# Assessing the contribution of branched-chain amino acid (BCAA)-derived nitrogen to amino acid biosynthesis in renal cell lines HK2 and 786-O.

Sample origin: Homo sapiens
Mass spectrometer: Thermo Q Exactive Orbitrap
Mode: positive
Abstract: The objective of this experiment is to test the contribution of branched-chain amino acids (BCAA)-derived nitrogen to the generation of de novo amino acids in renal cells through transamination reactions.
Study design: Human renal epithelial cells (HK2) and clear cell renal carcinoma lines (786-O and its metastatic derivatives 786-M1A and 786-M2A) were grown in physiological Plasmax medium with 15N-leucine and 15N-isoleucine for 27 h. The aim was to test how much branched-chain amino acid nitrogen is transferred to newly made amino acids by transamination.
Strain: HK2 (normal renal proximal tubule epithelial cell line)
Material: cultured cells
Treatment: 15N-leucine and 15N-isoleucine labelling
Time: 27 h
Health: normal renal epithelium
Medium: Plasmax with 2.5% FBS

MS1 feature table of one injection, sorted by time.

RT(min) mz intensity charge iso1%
11.76 178.107 1.3e5 - -
11.76 128.107 1.2e5 - -
11.76 277.988 1.1e5 - -
11.76 233.149 1.1e5 - -
11.76 364.120 1.0e5 - -
11.76 172.169 1.0e5 - -
11.76 218.061 1.0e5 - -
11.76 154.058 9.8e4 - -
11.76 234.113 9.5e4 - -
11.78 445.163 8.2e5 1 20
11.78 324.058 5.7e5 - -
11.78 183.110 3.4e5 - -
11.78 122.081 2.9e5 - -
11.78 234.088 2.1e5 - -
11.78 166.097 1.9e5 - -
11.78 239.148 1.8e5 - -
11.78 234.086 1.8e5 - -
11.78 292.102 1.6e5 - -
11.78 104.102 1.4e5 - -
11.78 237.075 1.3e5 - -
11.78 468.388 1.2e5 - -
11.78 215.163 1.2e5 - -
11.78 160.096 1.1e5 - -
11.78 425.042 1.1e5 - -
11.78 198.084 8.6e4 - -
11.80 615.152 4.4e5 1 25
11.80 274.091 2.2e5 - -
11.80 251.054 2.0e5 - -
11.80 147.162 1.3e5 - -
11.80 125.037 9.0e4 - -
11.82 193.094 3.2e5 - -
11.82 86.096 3.1e5 - -
11.82 299.969 1.2e5 - -
11.82 158.173 1.0e5 - -
11.82 103.086 1.0e5 - -
11.82 155.106 9.6e4 - -
11.82 215.023 9.0e4 - -
11.82 276.106 8.6e4 - -
11.84 203.052 4.3e5 - -
11.84 310.234 3.1e5 - -
11.84 129.138 2.9e5 - -
11.84 104.103 2.7e5 - -
11.84 184.046 1.9e5 - -
11.84 237.195 1.4e5 - -
11.84 273.300 1.3e5 - -
11.84 512.414 1.3e5 - -
11.84 158.164 1.1e5 - -
11.84 141.050 1.1e5 - -
11.84 183.101 9.8e4 - -
11.84 218.149 9.6e4 - -
11.84 308.885 9.2e4 - -
11.84 228.036 9.2e4 - -
11.84 159.149 8.7e4 - -
11.84 491.183 8.7e4 - -
11.84 310.206 8.6e4 - -
11.86 128.953 9.0e5 - -
11.86 104.110 3.6e5 - -
11.86 234.917 1.9e5 - -
11.86 203.222 1.6e5 - -
11.86 268.892 1.6e5 - -
11.86 306.180 1.4e5 - -
11.86 316.187 1.4e5 - -
11.86 92.070 1.2e5 - -
11.86 413.264 1.0e5 - -
11.86 203.955 1.0e5 - -
11.86 274.909 1.0e5 - -
11.86 236.148 9.9e4 - -
11.86 247.165 8.9e4 - -
11.88 202.921 2.4e5 - -
11.88 350.986 1.2e5 - -
11.88 168.945 1.1e5 - -
11.88 166.064 9.0e4 - -
11.91 147.168 2.2e5 - -
11.91 105.104 2.0e5 - -
11.91 160.180 1.6e5 - -
11.91 283.164 1.3e5 - -
11.91 137.983 1.2e5 - -
11.91 182.084 9.5e4 - -
11.91 169.122 8.8e4 - -
11.93 142.026 8.3e5 - -
11.93 88.075 6.7e5 - -
11.93 309.202 4.7e5 - -
11.93 379.036 1.9e5 - -
11.93 112.112 1.3e5 - -
11.93 348.989 1.2e5 - -
11.93 197.153 1.0e5 - -
11.95 232.139 3.9e5 - -
11.95 104.110 3.6e5 - -
11.95 104.096 2.5e5 - -
11.95 357.054 2.4e5 - -
11.95 240.966 1.2e5 - -
11.95 104.077 1.2e5 - -
11.95 165.113 9.8e4 - -
11.95 254.173 9.5e4 - -
11.97 125.107 1.7e5 - -
11.97 104.119 1.7e5 - -
11.97 200.974 1.5e5 - -
11.97 97.039 1.2e5 - -
11.97 157.097 9.8e4 - -
11.97 104.136 9.7e4 - -
11.97 111.044 8.9e4 - -
11.99 178.992 2.7e5 - -
11.99 104.118 1.5e5 - -
11.99 207.971 1.0e5 - -
11.99 237.169 9.9e4 - -
12.01 261.120 1.1e6 1 14
12.01 114.127 2.1e5 - -
12.01 185.990 1.6e5 - -
12.01 116.107 1.1e5 - -
12.01 302.146 9.7e4 - -
12.03 279.685 2.1e5 - -
12.03 304.160 1.5e5 - -
12.03 430.070 1.1e5 - -
12.03 148.096 1.1e5 - -
12.05 88.075 6.8e5 - -
12.05 264.120 3.5e5 - -
12.05 132.114 3.3e5 - -
12.05 340.026 3.0e5 - -
12.05 184.099 2.3e5 - -
12.05 184.049 2.0e5 - -
12.05 120.065 2.0e5 - -
12.05 342.201 1.6e5 - -
12.05 212.065 1.3e5 - -
12.05 111.055 1.3e5 - -
12.05 205.081 1.2e5 - -
12.05 132.065 1.1e5 - -
12.05 191.127 1.1e5 - -
12.05 212.080 1.0e5 - -
12.05 268.102 9.4e4 - -
12.05 221.138 8.9e4 - -
12.05 220.003 8.8e4 - -
12.05 540.445 8.5e4 - -
12.07 309.086 8.3e5 - -
12.07 164.008 4.3e5 - -
12.07 184.066 3.6e5 - -
12.07 147.076 1.9e5 - -
12.07 146.081 1.0e5 - -
12.07 235.153 9.1e4 - -
12.07 202.107 9.1e4 - -
12.09 639.122 1.6e5 - -
12.11 245.055 2.3e5 - -
12.11 198.112 1.5e5 - -
12.11 220.169 1.4e5 - -
12.11 260.127 1.2e5 - -
12.11 180.101 1.2e5 - -
12.11 205.034 1.1e5 - -
12.11 450.017 9.9e4 - -
12.11 261.159 9.0e4 - -
12.13 172.096 2.6e5 - -
12.13 293.097 1.4e5 - -
12.13 109.101 1.3e5 - -
12.13 167.106 1.1e5 - -
12.13 212.063 1.0e5 - -
12.13 134.027 9.7e4 - -
12.13 364.341 9.6e4 - -
12.13 171.076 8.7e4 - -
12.16 138.054 1.6e5 - -
12.16 283.966 1.4e5 - -
12.16 170.096 1.1e5 - -
12.16 126.055 9.8e4 - -
12.18 204.086 4.0e5 - -
12.18 160.042 2.1e5 - -
12.18 578.773 1.1e5 - -
12.20 144.047 1.7e5 - -
12.20 207.158 1.2e5 - -
12.20 550.819 1.0e5 - -
12.22 336.893 3.8e5 - -
12.22 316.960 3.0e5 - -
12.22 338.075 2.4e5 - -
12.22 275.933 2.1e5 - -
12.22 139.097 1.2e5 - -
12.22 481.883 9.9e4 - -
12.22 437.132 8.6e4 - -
12.24 240.924 3.7e5 - -
12.24 228.268 1.1e5 - -
12.26 191.065 3.5e5 - -
12.26 358.875 3.0e5 - -
12.26 430.860 2.9e5 - -
12.26 256.927 1.5e5 - -
12.26 236.994 1.5e5 - -
12.26 177.957 1.3e5 - -
12.26 140.081 1.1e5 - -
12.26 210.169 8.6e4 - -
12.28 460.822 5.4e5 - -
12.28 260.010 3.9e5 - -
12.28 122.071 3.3e5 - -
12.28 433.885 1.8e5 - -
12.28 528.837 1.1e5 - -
12.30 447.066 9.5e5 1 12
12.30 438.841 8.6e5 - -
12.30 391.283 4.9e5 - -
12.30 324.058 2.8e5 - -
12.30 373.910 2.4e5 - -
12.30 144.987 1.4e5 - -
12.30 436.877 1.2e5 - -
12.30 137.079 8.8e4 - -
12.32 258.109 5.6e5 - -
12.32 416.859 4.0e5 - -
12.32 162.112 3.2e5 - -
12.32 203.006 2.4e5 - -
